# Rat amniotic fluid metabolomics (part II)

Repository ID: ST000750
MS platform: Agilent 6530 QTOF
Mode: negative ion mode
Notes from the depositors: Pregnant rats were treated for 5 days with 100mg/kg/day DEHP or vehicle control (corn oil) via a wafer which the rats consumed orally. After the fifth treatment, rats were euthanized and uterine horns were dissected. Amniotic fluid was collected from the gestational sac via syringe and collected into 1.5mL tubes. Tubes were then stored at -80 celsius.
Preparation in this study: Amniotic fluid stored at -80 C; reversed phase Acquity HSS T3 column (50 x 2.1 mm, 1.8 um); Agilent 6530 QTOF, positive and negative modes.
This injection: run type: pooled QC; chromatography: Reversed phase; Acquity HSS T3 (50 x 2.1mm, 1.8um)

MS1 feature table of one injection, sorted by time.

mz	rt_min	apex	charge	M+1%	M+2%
455.208	21.87	4.2e3	-	-	-
420.157	21.87	3.7e3	-	-	-
517.178	21.87	3.5e3	-	-	-
421.167	21.87	2.6e3	1	35	-
445.172	21.87	2.5e3	-	-	-
723.413	21.87	2.2e3	1	45	-
473.166	21.87	2.2e3	1	42	-
439.150	21.87	2.2e3	-	-	-
467.159	21.87	1.8e3	-	-	-
523.189	21.87	1.6e3	-	-	-
687.458	21.87	1.5e3	-	-	-
381.225	21.88	6.5e3	-	-	-
749.536	21.88	5.1e3	1	72	-
349.239	21.88	4.0e3	-	-	-
543.388	21.88	3.3e3	1	31	-
922.616	21.88	1.8e3	1	72	-
531.362	21.88	1.8e3	-	-	-
619.291	21.88	1.8e3	-	-	-
447.105	21.88	1.6e3	-	-	-
464.150	21.88	1.5e3	-	-	-
465.280	21.89	5.6e3	1	27	-
585.343	21.89	4.9e3	1	46	-
621.321	21.89	3.8e3	-	-	-
497.295	21.89	3.3e3	-	-	-
623.322	21.89	1.5e3	-	-	-
325.238	21.90	5.3e3	1	26	25
413.234	21.90	3.3e3	1	30	-
117.929	21.90	3.3e3	-	-	-
102.934	21.90	2.3e3	-	-	-
403.205	21.90	1.5e3	-	-	-
389.232	21.91	5.1e3	1	27	-
131.047	21.91	2.4e3	-	-	-
451.201	21.91	1.9e3	-	-	-
295.228	21.92	8.9e3	1	22	-
479.335	21.92	4.2e3	1	31	-
337.238	21.92	4.0e3	1	25	17
400.250	21.92	1.9e3	1	40	-
489.335	21.92	1.7e3	-	-	-
345.409	21.92	1.6e3	-	-	-
481.353	21.93	1.1e4	1	32	-
840.575	21.93	5.6e3	1	50	-
864.575	21.93	4.8e3	1	49	20
838.560	21.93	3.7e3	1	55	-
249.150	21.93	2.7e3	-	-	-
636.262	21.94	8.6e3	1	43	-
694.288	21.94	7.1e3	1	37	-
622.293	21.94	4.9e3	1	40	-
431.315	21.94	4.5e3	1	30	-
504.311	21.94	4.0e3	-	-	-
700.306	21.94	4.0e3	1	34	-
950.648	21.94	3.0e3	1	47	32
816.488	21.94	1.8e3	1	55	-
830.268	21.94	1.8e3	1	44	-
463.326	21.94	1.5e3	-	-	-
215.033	21.94	1.5e3	-	-	-
650.277	21.95	8.8e3	1	44	14
762.277	21.95	3.6e3	-	-	-
505.335	21.95	1.7e3	-	-	-
542.294	21.95	1.6e3	-	-	-
383.227	21.96	6.0e3	-	-	-
995.611	21.96	4.7e3	1	49	-
173.926	21.97	5.0e3	-	-	-
159.947	21.97	2.1e3	-	-	-
684.261	21.97	1.6e3	1	45	-
516.286	21.97	8.8e3	1	32	47
656.315	21.97	8.1e3	1	36	10
594.303	21.97	4.4e3	1	32	-
129.936	21.97	4.4e3	-	-	-
674.276	21.97	4.0e3	1	52	16
660.262	21.97	3.7e3	1	48	-
718.286	21.97	3.0e3	1	36	-
544.271	21.97	3.0e3	-	-	-
553.328	21.97	2.7e3	-	-	-
598.249	21.97	2.2e3	-	-	-
724.300	21.97	2.2e3	1	40	-
508.323	21.97	2.0e3	1	51	-
957.599	21.97	1.7e3	1	61	-
576.206	21.97	1.6e3	1	37	-
507.329	21.98	4.1e3	-	-	-
602.300	21.98	2.9e3	-	-	-
380.261	21.98	2.8e3	-	-	-
646.288	21.98	2.2e3	1	40	50
249.184	21.98	2.0e3	-	-	-
115.920	21.98	1.9e3	-	-	-
583.326	21.98	1.9e3	-	-	-
115.955	21.98	1.7e3	-	-	-
786.275	21.98	1.6e3	1	32	-
680.311	21.98	1.6e3	-	-	-
119.908	21.99	2.8e3	-	-	-
981.595	21.99	2.2e3	-	-	-
568.267	22.00	5.6e3	1	34	-
163.897	22.00	3.8e3	-	-	-
600.207	22.00	3.0e3	-	-	-
407.282	22.00	2.5e3	-	-	-
498.320	22.00	2.2e3	-	-	-
630.240	22.00	1.9e3	-	-	-
558.241	22.00	1.5e3	-	-	-
552.331	22.01	3.3e3	-	-	-
433.297	22.01	2.8e3	-	-	-
299.228	22.01	2.5e3	-	-	-
